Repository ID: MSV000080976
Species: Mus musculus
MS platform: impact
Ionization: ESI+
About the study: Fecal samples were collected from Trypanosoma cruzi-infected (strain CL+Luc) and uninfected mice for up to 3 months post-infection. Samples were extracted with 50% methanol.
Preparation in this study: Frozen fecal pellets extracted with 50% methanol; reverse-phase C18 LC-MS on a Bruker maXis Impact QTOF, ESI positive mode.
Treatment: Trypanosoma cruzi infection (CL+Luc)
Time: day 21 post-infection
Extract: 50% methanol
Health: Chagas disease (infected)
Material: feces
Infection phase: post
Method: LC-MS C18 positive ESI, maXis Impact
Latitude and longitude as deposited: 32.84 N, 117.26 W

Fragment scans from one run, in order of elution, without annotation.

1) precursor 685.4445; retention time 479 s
ProductMz,INTENSITY %
685.446,100
117.095,6
175.136,5
87.049,5
651.394,5
186.128,3
313.207,3
535.310,3
233.182,3
536.319,2
419.229,2
389.259,2
103.043,2
99.084,2

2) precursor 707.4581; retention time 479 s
ProductMz,INTENSITY %
707.458,100
117.095,7
175.137,4
405.213,4
579.332,3
157.121,3
463.251,3
505.339,3
186.128,3
389.254,3
521.297,3
233.179,2
194.108,2
103.042,2
447.286,2
115.078,2
81.038,2
695.425,2
255.157,2
371.248,2
580.345,2

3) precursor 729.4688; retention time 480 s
ProductMz,INTENSITY %
729.470,100
117.095,5
175.135,5
186.128,4
103.044,4
233.177,3
565.319,3
331.216,3
389.251,3
623.362,3
99.086,3
157.108,2
449.236,2
108.090,2
391.187,2
147.071,2
447.297,2

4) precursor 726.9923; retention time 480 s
ProductMz,INTENSITY %
723.477,100
117.096,74
723.990,54
175.134,36
157.126,32
87.049,27
565.323,26
103.043,25
722.984,23
332.099,22
133.091,22
186.127,22
233.179,21
235.122,21
389.248,21
681.401,20
507.282,20
623.360,18
99.082,17
371.238,17
724.478,17

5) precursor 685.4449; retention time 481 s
ProductMz,INTENSITY %
685.445,100
117.096,6
175.135,5
477.264,4
186.128,4
535.316,3
361.189,3
103.044,3
389.249,3
255.163,3
656.434,3
157.108,2
419.230,2
99.086,2
313.209,2
205.110,2
147.068,2
131.075,2
593.347,2
157.128,2

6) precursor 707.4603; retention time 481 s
ProductMz,INTENSITY %
707.458,100
117.096,11
175.136,9
186.128,6
99.086,4
131.071,4
447.293,4
103.044,4
637.376,4
115.080,3
157.107,3
580.344,3

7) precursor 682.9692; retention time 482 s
ProductMz,INTENSITY %
117.095,100
175.135,62
679.471,59
651.398,32
361.185,29
535.314,28
103.040,28
157.127,26
331.210,25
157.106,24
108.091,23
186.127,23
447.295,21
205.113,21
419.222,21
87.050,20
233.178,20
115.081,20
593.340,20

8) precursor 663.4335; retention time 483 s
ProductMz,INTENSITY %
663.433,100
117.095,6
175.137,4
157.126,3
103.044,3
491.290,3
389.255,2
161.084,2
157.104,2
433.244,2
634.423,2
99.085,2
635.430,2
549.337,2
233.178,1
607.376,1
415.227,1
550.340,1

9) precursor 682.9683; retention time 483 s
ProductMz,INTENSITY %
679.456,100
679.966,80
175.134,64
680.422,48
535.312,40
117.094,32
233.176,31
157.108,28
87.047,27
115.082,26
177.118,26
679.761,26

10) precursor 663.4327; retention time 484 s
ProductMz,INTENSITY %
663.432,100
549.329,4
433.244,4
103.046,3
233.181,3
175.134,3
505.339,3
255.162,2
607.363,2
634.927,2
634.427,2
375.207,2
491.288,2

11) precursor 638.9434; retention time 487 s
ProductMz,INTENSITY %
117.096,100
612.412,96
612.911,64
233.176,51
635.445,44
447.253,38
157.107,37
389.223,36
137.111,30
233.138,28
99.086,27
635.934,27
115.082,27
635.742,27

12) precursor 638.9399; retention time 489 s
ProductMz,INTENSITY %
581.247,100
175.136,77
117.095,73
389.221,53
637.307,52
612.424,48
612.916,42
429.291,34
99.087,34
186.127,33
635.425,31
393.085,30
621.379,30
389.260,26
447.296,26
233.177,26
637.351,25
525.185,24
505.298,23
157.108,23
582.252,23
613.438,23
581.357,22
635.928,22
331.179,21
636.372,19

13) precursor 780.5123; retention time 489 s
ProductMz,INTENSITY %
780.505,100
117.096,10
175.136,8
186.129,5
493.262,4
233.178,3
377.181,3
609.345,3
180.091,3
87.049,3
563.375,2
389.258,2
751.500,2
435.216,2
157.110,2
319.141,2
371.240,2
103.044,2
108.091,2
551.304,2
131.074,2
331.213,2
725.429,2
99.085,2
313.204,2
505.339,2
151.072,2
552.307,2

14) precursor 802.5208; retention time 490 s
ProductMz,INTENSITY %
802.518,100
117.096,15
175.136,12
99.086,11
389.255,8
157.126,7
215.148,7
233.179,7
115.079,6
769.463,6
224.062,5
447.297,5
371.241,5
595.325,5
799.962,4
210.047,4
186.127,4
505.338,4
157.107,4
363.165,4
131.074,3
800.537,3
313.199,3
147.068,3
563.387,3
151.068,3
87.050,3

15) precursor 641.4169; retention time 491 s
ProductMz,INTENSITY %
641.420,100
389.230,5
612.417,5
612.917,5
117.096,4
582.247,4
586.390,4
175.137,4
505.335,3
117.060,3
447.254,3
563.353,3
157.108,3
447.285,3

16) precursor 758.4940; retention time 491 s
ProductMz,INTENSITY %
758.493,100
175.137,7
117.094,6
233.179,4
739.447,4
447.298,3
186.128,3
157.107,3
389.250,3
681.392,3
99.086,3
507.276,3
565.322,3
87.049,2
157.124,2
563.381,2
103.042,2
505.333,2
115.082,2
545.366,2
333.155,2
380.245,2
245.141,2

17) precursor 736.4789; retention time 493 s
ProductMz,INTENSITY %
736.479,100
117.095,9
175.136,9
695.416,5
389.251,5
447.290,5
157.108,4
233.174,4
157.124,4
87.050,3
331.209,3
347.172,3
313.205,3
405.215,3
505.335,3
463.250,3
103.043,3
679.460,3
621.422,3
99.085,3
115.081,2
186.129,2
563.387,2
380.756,2
371.244,2
191.095,2
496.329,2
131.075,2

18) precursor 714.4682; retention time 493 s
ProductMz,INTENSITY %
714.466,100
117.096,5
175.134,4
419.223,4
651.385,3
103.043,3
389.248,3
157.105,3
99.086,3
593.355,3
233.183,2
447.292,2
186.128,2
477.268,2
535.309,2
594.350,2
709.411,2
115.081,2
172.093,2
505.342,2
711.438,2
81.035,2
361.186,2

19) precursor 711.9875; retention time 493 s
ProductMz,INTENSITY %
117.096,100
175.137,31
157.125,30
477.266,29
186.125,26
419.227,25
147.069,23
233.179,23
313.199,21
389.256,21
505.339,20
205.108,18
709.443,16
59.054,16
87.051,16
108.090,16
535.307,15
710.439,14

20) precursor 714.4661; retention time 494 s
ProductMz,INTENSITY %
714.468,100
117.095,6
419.228,4
175.138,4
593.349,3
709.436,3
87.051,3
361.185,3
157.107,3
447.294,3
389.254,3
371.242,3
535.317,2
131.076,2
651.383,2
103.043,2
313.199,2
157.130,2
186.128,2
505.338,2
115.079,2
99.083,2
233.182,2
685.970,2
362.189,2
652.395,2
563.389,1
108.091,1

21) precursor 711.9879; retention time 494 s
ProductMz,INTENSITY %
117.096,100
709.449,96
175.137,79
651.393,78
186.127,74
389.251,73
103.044,59
535.317,54
708.463,53
233.175,48
157.128,47
313.205,47
157.107,46
477.269,45
99.085,44
371.241,43
447.294,42
709.135,41
108.092,40
593.351,37
709.800,37
255.161,37
708.971,35
166.131,33

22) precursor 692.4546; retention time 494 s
ProductMz,INTENSITY %
692.454,100
117.095,8
175.137,5
103.045,4
447.296,3
186.129,3
233.179,3
549.335,3
389.254,3
81.037,3
665.407,2
491.282,2
433.253,2
99.085,2
331.212,2
89.065,2
563.375,2
108.090,2
689.442,2
115.079,2
157.106,2
158.099,2

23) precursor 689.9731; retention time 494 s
ProductMz,INTENSITY %
117.096,100
175.135,65
233.178,48
103.043,37
157.129,33
87.049,30
491.283,27
549.321,25
607.359,25
630.747,24
157.108,24
433.247,23
291.223,22
389.252,22

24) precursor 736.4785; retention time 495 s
ProductMz,INTENSITY %
736.481,100
175.139,8
103.045,6
447.294,5
131.073,5
233.178,5
117.096,5
87.050,5
389.254,5
579.335,4
563.382,4
108.091,4
347.169,4
505.334,4
157.128,3
637.391,3
409.266,3
380.257,3
467.326,3
463.258,3
695.417,3
186.129,3
405.205,3
157.106,3
677.444,3

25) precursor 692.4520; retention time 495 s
ProductMz,INTENSITY %
692.453,100
117.096,8
175.134,4
87.050,4
447.296,3
233.175,3
491.277,3
505.334,3
433.244,2
665.405,2
663.952,2
99.086,2
103.042,2
607.375,2
186.128,2
492.284,2
375.201,2
549.327,2
157.112,2
689.438,1
291.220,1
630.747,1
663.452,1
79.072,1
429.282,1

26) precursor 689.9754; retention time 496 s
ProductMz,INTENSITY %
175.137,100
117.095,64
157.107,50
103.044,49
434.244,47
447.292,46
433.247,41
233.178,37
505.338,34
663.947,34
375.205,32
389.251,30
665.407,30
147.070,30
99.083,28
234.187,27
390.252,26
108.089,24

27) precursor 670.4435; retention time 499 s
ProductMz,INTENSITY %
670.439,100
117.094,7
331.209,5
641.940,5
175.135,5
447.295,5
389.251,5
641.434,3
447.255,3
505.292,3
157.123,3
87.049,3
173.081,3
352.113,2
81.038,2
389.217,2
99.088,2

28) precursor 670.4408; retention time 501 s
ProductMz,INTENSITY %
670.438,100
117.096,7
389.216,5
233.176,4
621.398,4
175.136,4
447.297,3
563.379,3
447.261,3
331.173,3
115.081,3
331.211,3
117.059,2
389.249,2
313.199,2
371.240,2
610.406,2
87.049,2
668.745,2
641.432,2
610.080,2
157.110,2
563.345,2
505.330,2

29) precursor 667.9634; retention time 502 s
ProductMz,INTENSITY %
665.103,100
665.432,68
175.136,57
664.760,56
117.096,49
117.057,36
610.076,34
447.292,32
610.413,29
563.340,27
389.214,27
641.427,26
505.294,26
157.107,21
255.165,19
664.907,19
233.177,19
664.449,19
621.379,18
87.051,17
448.298,16
665.765,16
664.957,16
313.201,15
507.314,15

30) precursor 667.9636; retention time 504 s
ProductMz,INTENSITY %
664.763,100
664.451,98
665.097,94
665.776,62
117.097,61
389.250,52
665.439,51
447.253,47
175.139,44
117.060,39
664.947,31
610.065,27
447.292,25
505.325,25
563.342,25
605.729,24
606.070,24
108.091,22
631.625,20

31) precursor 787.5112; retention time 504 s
ProductMz,INTENSITY %
787.513,100
117.096,15
175.137,10
99.086,7
391.198,6
186.131,6
157.126,5
739.444,5
681.407,4
389.254,4
447.297,4
371.244,4
157.113,4
507.283,4
621.421,3
158.081,3
233.177,3
623.360,3
215.165,3
563.388,3
103.044,2
448.296,2
197.118,2
429.281,2
108.093,2
593.390,2
785.529,2
333.150,2

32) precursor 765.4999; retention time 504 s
ProductMz,INTENSITY %
765.501,100
117.097,10
186.130,7
157.124,5
637.379,5
389.253,4
115.080,4
175.140,4
233.179,3
405.207,3
753.459,3
87.048,3
695.408,3
505.324,3
521.291,3
347.169,2
579.334,2
131.076,2
99.087,2
621.421,2
291.220,2
165.085,2
463.254,2
696.434,2
447.278,2
331.210,2
763.491,2
754.449,2

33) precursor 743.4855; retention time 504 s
ProductMz,INTENSITY %
743.487,100
233.178,8
175.135,7
117.096,7
186.129,6
621.418,6
157.107,4
419.232,4
505.338,4
651.395,4
447.297,4
389.250,4
679.477,4
99.087,3
438.286,3
525.356,3
157.124,3
709.438,3
108.092,3
535.307,3
331.219,3
593.355,3
361.182,3
563.376,2
137.111,2
737.504,2
291.224,2
652.389,2

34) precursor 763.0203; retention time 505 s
ProductMz,INTENSITY %
117.095,100
175.138,64
233.177,45
157.107,36
313.203,36
103.043,35
753.458,35
186.127,34
695.417,32
389.258,31
108.090,30
405.205,27
505.334,26
759.870,26
331.209,25
759.510,24
563.380,23
99.087,22
347.173,21
463.257,20
157.130,20
637.370,19
249.136,19
87.048,19
737.497,18
545.371,18
521.285,17
760.529,17

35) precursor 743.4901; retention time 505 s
ProductMz,INTENSITY %
743.487,100
117.096,8
175.137,6
389.253,6
233.177,6
447.293,6
186.127,5
563.378,5
157.110,5
99.086,4
157.125,4
438.296,3
467.309,3
505.334,3
87.050,3
313.201,3
709.432,3
331.211,3
419.229,3
244.170,3
737.495,3
651.396,3
115.082,2
234.181,2
101.101,2
133.091,2
679.459,2
477.272,2

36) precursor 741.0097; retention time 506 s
ProductMz,INTENSITY %
117.095,100
175.138,82
409.266,43
233.177,41
157.108,40
157.126,39
447.294,39
496.334,36
186.126,35
389.255,34
525.351,34
99.087,34
563.382,29
467.310,28
621.424,27
313.204,25
651.392,25
87.050,23
593.343,23
108.089,23
438.289,23
147.069,22
438.787,22
535.308,22
505.335,21
255.161,21
115.080,21
118.100,20

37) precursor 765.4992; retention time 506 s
ProductMz,INTENSITY %
765.498,100
175.136,12
117.095,11
99.086,7
389.255,5
447.292,4
753.463,4
233.181,4
157.109,4
463.250,4
637.376,4
103.046,3
115.080,3
215.148,3
579.337,3
763.520,3
695.423,3
331.207,3
291.220,3
347.164,3
405.216,2
754.453,2
103.083,2
736.498,2
563.387,2
133.088,2
521.272,2
762.472,2

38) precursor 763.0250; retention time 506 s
ProductMz,INTENSITY %
759.515,100
175.137,89
760.013,62
87.049,53
117.096,52
563.386,47
760.526,47
99.085,43
695.415,35
186.128,33
81.037,33
103.043,32
405.213,32
447.299,31
157.108,29
759.852,29
505.332,27
753.468,27
347.170,26
637.376,25
115.080,24
233.180,23
389.251,23
704.118,21

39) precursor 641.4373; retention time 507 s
ProductMz,INTENSITY %
641.435,100
117.095,7
389.250,6
447.293,6
505.335,5
331.210,4
175.138,4
233.178,4
371.245,3
157.125,3
313.210,3
177.116,3
255.157,3
563.371,3
186.126,3
115.079,3
621.403,2
581.060,2
99.082,2
157.106,2

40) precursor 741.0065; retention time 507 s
ProductMz,INTENSITY %
175.137,100
117.095,88
233.177,57
447.289,45
467.310,41
737.503,39
313.202,38
186.129,36
380.250,35
477.276,33
389.253,32
505.333,32
496.338,32
103.044,31
683.789,29
593.348,29
157.129,28
331.214,28
99.086,25
157.107,23
496.828,23
621.418,23
438.287,23
651.393,21
467.811,21
215.150,20
108.090,19
409.269,19

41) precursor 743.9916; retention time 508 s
ProductMz,INTENSITY %
743.989,100
117.095,12
389.247,8
447.293,8
233.175,8
175.137,6
505.334,6
737.505,6
99.084,6
621.418,5
679.456,5
563.376,5
157.127,5
108.090,5
651.397,4
115.081,4
157.106,4
738.505,4
186.128,4
709.451,4
313.199,4
467.311,4
409.772,4
477.264,3
371.241,3
593.359,3
133.089,3
506.341,3

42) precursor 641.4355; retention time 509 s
ProductMz,INTENSITY %
641.436,100
117.095,9
389.253,8
447.292,6
505.333,6
175.134,4
115.079,3
186.128,3
157.108,3
233.180,3
331.213,3
621.424,3
563.385,3
371.244,2
99.084,2
506.341,2
390.254,2
545.369,1

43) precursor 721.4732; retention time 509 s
ProductMz,INTENSITY %
721.475,100
117.095,9
607.372,6
233.178,5
87.050,4
375.200,4
313.198,4
491.287,4
186.127,4
103.044,3
157.105,3
665.404,3
175.134,3
157.128,3
447.287,3
718.118,3
331.215,3
389.249,2
89.066,2
549.325,2
371.240,2
433.233,2
718.805,2
718.475,2
99.085,2
563.381,2
115.081,2
505.325,2

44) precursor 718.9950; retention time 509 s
ProductMz,INTENSITY %
175.136,100
117.096,95
491.285,91
157.126,65
233.177,61
549.328,52
161.084,50
607.360,49
389.255,45
87.049,44
103.042,43
505.336,39
186.128,34
447.292,33
371.238,30
313.198,29
550.325,27
658.777,26
131.076,25
665.418,25
715.488,24
433.242,24
519.276,24
255.158,23

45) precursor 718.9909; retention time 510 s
ProductMz,INTENSITY %
117.095,100
115.080,62
175.136,59
103.045,41
99.085,38
233.178,29
447.297,29
157.126,28
389.255,28
161.085,27
659.454,27
715.479,26
87.049,25
549.327,25
375.209,25
621.415,24
433.241,23
277.165,22
692.469,22
166.130,21
666.422,21
197.120,20
505.321,19
607.360,19

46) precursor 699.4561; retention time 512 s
ProductMz,INTENSITY %
699.459,100
117.096,11
175.136,6
389.219,5
157.125,5
697.094,4
99.087,4
447.265,4
186.128,4
670.451,3
679.412,3
117.059,3
157.108,3
697.754,3
505.345,3
621.385,3
133.093,3
696.461,3
679.465,3
563.343,3
505.306,2
81.036,2
313.205,2
175.111,2
670.950,2
87.051,2
639.425,2
215.161,2

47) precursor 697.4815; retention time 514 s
ProductMz,INTENSITY %
175.137,100
117.095,99
117.057,83
447.291,61
389.219,58
389.260,47
621.382,47
670.964,43
99.086,42
679.430,39
233.180,38
331.210,37
505.300,36
670.457,36
186.128,35
255.164,34
639.750,34
690.101,33
505.339,32
563.378,32
87.052,32
144.080,31
133.090,30
175.100,29
447.256,27
695.463,27
667.433,26
390.217,25

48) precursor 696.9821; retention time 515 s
ProductMz,INTENSITY %
117.094,100
693.467,88
175.137,73
115.082,50
389.260,50
447.290,43
563.369,39
693.976,39
670.450,38
117.061,32
233.178,32
157.125,32
447.259,32
505.335,31
640.093,28
157.106,27
99.084,24
621.371,24
639.432,24
371.253,22

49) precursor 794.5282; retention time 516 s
ProductMz,INTENSITY %
794.522,100
175.137,8
117.095,8
186.128,6
447.298,5
157.109,5
233.179,5
99.084,4
389.254,4
108.091,4
695.409,4
637.383,4
753.462,3
621.410,3
103.045,3
115.080,3
215.150,3
521.287,2
463.253,2
313.198,2
737.507,2
679.458,2
133.092,2
579.332,2
176.139,2
371.245,2
709.470,2
791.837,2

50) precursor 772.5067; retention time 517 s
ProductMz,INTENSITY %
772.506,100
117.095,11
233.177,5
157.127,5
505.336,5
175.137,5
186.128,4
99.086,4
709.427,4
535.306,3
137.110,3
447.300,3
767.474,3
389.258,3
419.225,3
651.394,3
166.131,3
87.049,3
770.041,3
157.107,3
593.348,2
115.081,2
103.042,2
313.198,2
205.112,2
563.367,2
133.092,2
445.281,2

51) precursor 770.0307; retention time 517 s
ProductMz,INTENSITY %
175.136,100
117.095,97
233.176,61
108.091,48
157.129,42
709.438,42
157.108,39
99.084,39
447.293,31
745.166,29
103.044,28
477.262,28
535.301,28
419.228,28
389.254,27
505.336,26
361.191,25
371.244,24
593.351,24
621.415,23
651.393,23
679.444,22
767.485,22
766.523,22
118.099,21
563.377,20
737.499,20
768.486,19
